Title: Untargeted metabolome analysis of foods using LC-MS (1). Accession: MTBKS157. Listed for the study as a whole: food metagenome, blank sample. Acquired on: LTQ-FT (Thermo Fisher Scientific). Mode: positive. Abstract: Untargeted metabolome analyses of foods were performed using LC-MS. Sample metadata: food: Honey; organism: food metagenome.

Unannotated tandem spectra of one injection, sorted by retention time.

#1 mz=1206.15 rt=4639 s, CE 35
342.3106 <9%> | 661.1166 <16%> | 761.2573 <11%> | 907.2224 <9%> | 954.2489 <10%> | 1002.0294 <24%> | 1006.7897 <11%> | 1013.8302 <37%> | 1016.0659 <51%> | 1072.8674 <40%> |
1076.3108 <81%> | 1099.0236 <58%> | 1162.9742 <56%> | 1177.9701 <40%> | 1184.0056 <100%> | 1184.6652 <18%> | 1187.8480 <46%> | 1188.5129 <25%> | 1190.5322 <23%> | 1192.2056 <12%>

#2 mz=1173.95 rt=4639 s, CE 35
513.3019 <4%> | 642.4673 <4%> | 819.5696 <5%> | 844.6846 <7%> | 917.0027 <9%> | 942.7035 <5%> | 950.7362 <9%> | 954.5031 <6%> | 960.1027 <7%> | 965.2561 <4%> |
979.5942 <7%> | 999.1624 <9%> | 1004.4700 <4%> | 1016.7234 <7%> | 1022.0574 <6%> | 1023.2129 <14%> | 1059.0015 <8%> | 1064.8765 <13%> | 1079.5764 <4%> | 1106.5195 <8%> |
1122.9661 <13%> | 1125.8660 <18%> | 1134.9669 <7%> | 1151.9188 <16%> | 1153.6211 <4%> | 1155.5667 <100%> | 1156.3689 <13%> | 1158.6382 <8%>

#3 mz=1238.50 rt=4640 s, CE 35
680.0533 <66%> | 778.5892 <35%> | 947.2367 <21%> | 1067.1058 <19%> | 1171.4794 <100%> | 1219.2556 <28%> | 1220.5381 <23%> | 1221.1462 <84%>

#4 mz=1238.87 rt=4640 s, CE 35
458.3946 <15%> | 979.8165 <48%> | 1157.3511 <28%> | 1191.0969 <100%> | 1220.7554 <25%> | 1221.4390 <40%>

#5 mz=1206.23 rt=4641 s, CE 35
513.2335 <5%> | 601.0587 <3%> | 615.3168 <13%> | 626.5573 <4%> | 636.3832 <10%> | 722.6686 <6%> | 739.4791 <3%> | 763.3461 <9%> | 861.4197 <8%> | 916.3575 <15%> |
975.2770 <7%> | 982.4597 <15%> | 1008.0430 <13%> | 1014.2749 <25%> | 1047.0126 <16%> | 1058.6670 <5%> | 1092.4133 <8%> | 1107.7278 <4%> | 1155.1525 <8%> | 1156.6671 <9%> |
1158.3818 <63%> | 1160.6719 <25%> | 1182.1313 <20%> | 1184.9274 <13%> | 1187.8484 <100%>

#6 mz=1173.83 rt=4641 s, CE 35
619.4005 <7%> | 697.2214 <5%> | 712.3305 <7%> | 830.3104 <12%> | 846.5587 <36%> | 934.3315 <18%> | 936.4413 <40%> | 950.8444 <16%> | 965.5684 <22%> | 966.2418 <51%> |
999.3640 <44%> | 1036.7122 <70%> | 1063.6202 <5%> | 1074.6359 <5%> | 1126.4614 <20%> | 1130.1019 <13%> | 1131.6511 <20%> | 1150.4968 <20%> | 1151.9675 <56%> | 1155.4415 <100%> |
1156.1409 <5%>

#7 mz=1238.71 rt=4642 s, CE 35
658.6611 <18%> | 751.4634 <20%> | 784.1288 <8%> | 791.7842 <27%> | 929.1914 <7%> | 1207.7092 <18%> | 1214.3270 <100%> | 1218.9447 <44%>

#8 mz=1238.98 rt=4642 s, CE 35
626.7189 <4%> | 783.0296 <6%> | 855.7089 <8%> | 979.2487 <33%> | 1002.1909 <11%> | 1068.7048 <16%> | 1101.4224 <11%> | 1164.4666 <20%> | 1191.1948 <48%> | 1220.3341 <100%> |
1221.2969 <24%>

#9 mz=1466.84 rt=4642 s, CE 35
608.3711 <89%> | 706.3782 <84%> | 742.3582 <22%> | 877.6443 <12%> | 1353.8413 <100%>

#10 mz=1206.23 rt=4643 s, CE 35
381.8199 <4%> | 862.7576 <3%> | 1054.3933 <5%> | 1059.2255 <3%> | 1064.0676 <10%> | 1064.7842 <9%> | 1070.7487 <4%> | 1076.5658 <8%> | 1085.8474 <3%> | 1141.5355 <8%> |
1146.0536 <8%> | 1155.6033 <13%> | 1158.5276 <31%> | 1159.2825 <3%> | 1175.6306 <7%> | 1180.6777 <14%> | 1184.5865 <11%> | 1187.7495 <100%> | 1195.4587 <3%>

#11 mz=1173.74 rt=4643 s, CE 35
643.2808 <2%> | 910.4783 <17%> | 960.2957 <14%> | 981.3113 <5%> | 995.7788 <4%> | 999.2091 <11%> | 1116.4691 <5%> | 1146.6023 <3%> | 1155.4487 <100%> | 1156.5630 <5%> |
1160.1289 <9%>

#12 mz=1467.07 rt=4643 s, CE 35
867.9609 <24%> | 1276.1770 <100%> | 1451.8560 <10%>

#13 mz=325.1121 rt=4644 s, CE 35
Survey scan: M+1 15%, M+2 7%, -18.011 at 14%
127.0910 <2%> | 144.8380 <4%> | 163.0305 <5%> | 212.2061 <3%> | 216.9492 <3%> | 247.0663 <5%> | 252.9931 <7%> | 259.0521 <6%> | 268.1362 <100%> | 269.1741 <46%> |
271.0543 <16%> | 288.3289 <16%> | 288.9954 <55%> | 307.0314 <21%>

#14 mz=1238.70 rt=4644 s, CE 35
400.3963 <23%> | 583.6285 <15%> | 905.7036 <25%> | 1074.6353 <23%> | 1118.5681 <100%> | 1130.3436 <13%> | 1190.9783 <14%> | 1214.2958 <48%>

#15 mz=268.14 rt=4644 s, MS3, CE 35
120.0378 <8%> | 212.1298 <100%> | 252.2967 <11%>

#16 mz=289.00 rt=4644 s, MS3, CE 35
153.2209 <25%> | 199.2794 <100%> | 235.0517 <12%> | 252.9526 <35%>

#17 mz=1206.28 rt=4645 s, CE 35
432.2597 <4%> | 450.2030 <10%> | 547.3740 <2%> | 660.4708 <3%> | 778.5546 <2%> | 839.3046 <4%> | 926.3009 <2%> | 1002.4388 <23%> | 1008.7129 <13%> | 1053.7612 <9%> |
1067.6660 <15%> | 1068.6655 <16%> | 1070.5225 <14%> | 1082.4020 <12%> | 1116.6715 <16%> | 1125.2855 <11%> | 1151.4368 <12%> | 1158.3406 <56%> | 1159.3329 <6%> | 1175.4275 <21%> |
1177.5463 <19%> | 1184.2026 <19%> | 1185.0653 <5%> | 1187.8147 <100%> | 1192.6804 <4%>

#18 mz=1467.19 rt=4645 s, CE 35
675.2716 <37%> | 689.5802 <72%> | 752.4055 <24%> | 874.4705 <28%> | 1015.8285 <25%> | 1436.0669 <20%> | 1436.7501 <70%> | 1449.4740 <100%>

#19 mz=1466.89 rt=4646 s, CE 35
752.5836 <37%> | 1422.1761 <100%>

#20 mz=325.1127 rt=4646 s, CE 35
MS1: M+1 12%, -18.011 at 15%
162.7986 <8%> | 212.0833 <3%> | 213.1492 <2%> | 216.8624 <2%> | 253.0013 <6%> | 258.7359 <13%> | 268.1483 <100%> | 269.1260 <41%> | 270.9878 <12%> | 288.7785 <71%> |
307.2193 <18%>

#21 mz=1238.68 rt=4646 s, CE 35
451.2873 <12%> | 647.2958 <6%> | 884.6547 <15%> | 980.9221 <19%> | 997.6296 <8%> | 1126.2627 <13%> | 1131.5531 <71%> | 1178.7798 <11%> | 1184.7410 <10%> | 1212.1849 <31%> |
1213.0366 <100%> | 1219.1904 <47%> | 1220.0142 <8%> | 1220.7650 <20%> | 1224.8296 <48%> | 1226.7888 <23%>

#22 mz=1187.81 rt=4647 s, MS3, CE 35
731.1914 <99%> | 1022.7412 <100%> | 1088.2759 <100%>

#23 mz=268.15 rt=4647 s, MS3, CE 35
212.0762 <100%> | 252.2043 <6%>

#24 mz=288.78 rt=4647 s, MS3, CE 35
67.1847 <34%> | 126.7991 <66%> | 136.8667 <34%> | 186.5517 <32%> | 217.0512 <20%> | 271.0874 <100%>

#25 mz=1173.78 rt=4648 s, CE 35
547.2974 <2%> | 808.2507 <2%> | 916.5094 <8%> | 948.3481 <5%> | 1028.3052 <9%> | 1029.3027 <6%> | 1096.8610 <3%> | 1101.3762 <5%> | 1106.2338 <21%> | 1122.5457 <11%> |
1126.3606 <5%> | 1127.0591 <2%> | 1149.4199 <14%> | 1152.1115 <7%> | 1153.0940 <5%> | 1155.3418 <100%>

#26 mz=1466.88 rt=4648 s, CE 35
1378.4105 <85%> | 1420.5970 <100%>

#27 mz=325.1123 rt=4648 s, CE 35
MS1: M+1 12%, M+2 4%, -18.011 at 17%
126.9240 <5%> | 144.8644 <5%> | 162.8897 <8%> | 182.8510 <2%> | 193.0309 <2%> | 210.9862 <3%> | 216.8692 <2%> | 222.7828 <4%> | 247.2199 <2%> | 248.7793 <4%> |
253.0740 <7%> | 268.2264 <100%> | 269.1735 <86%> | 271.0339 <26%> | 287.1364 <3%> | 288.2610 <18%> | 288.9911 <99%> | 307.2238 <28%> | 309.3470 <3%>

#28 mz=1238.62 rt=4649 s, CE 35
512.7444 <5%> | 577.2803 <19%> | 700.9384 <11%> | 775.0602 <47%> | 786.5276 <21%> | 888.2933 <8%> | 995.5522 <12%> | 1050.2499 <77%> | 1213.3081 <100%> | 1220.6893 <10%>

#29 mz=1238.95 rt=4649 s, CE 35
450.3468 <7%> | 477.3939 <3%> | 717.3661 <4%> | 931.6910 <7%> | 972.9562 <2%> | 979.4508 <6%> | 1092.1102 <5%> | 1094.7278 <5%> | 1111.6917 <7%> | 1136.4048 <22%> |
1184.0389 <7%> | 1187.3396 <5%> | 1188.0177 <9%> | 1191.0789 <68%> | 1191.8779 <5%> | 1204.5420 <5%> | 1216.7981 <19%> | 1220.3318 <100%>

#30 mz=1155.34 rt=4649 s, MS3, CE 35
1016.4177 <69%> | 1137.2732 <100%>
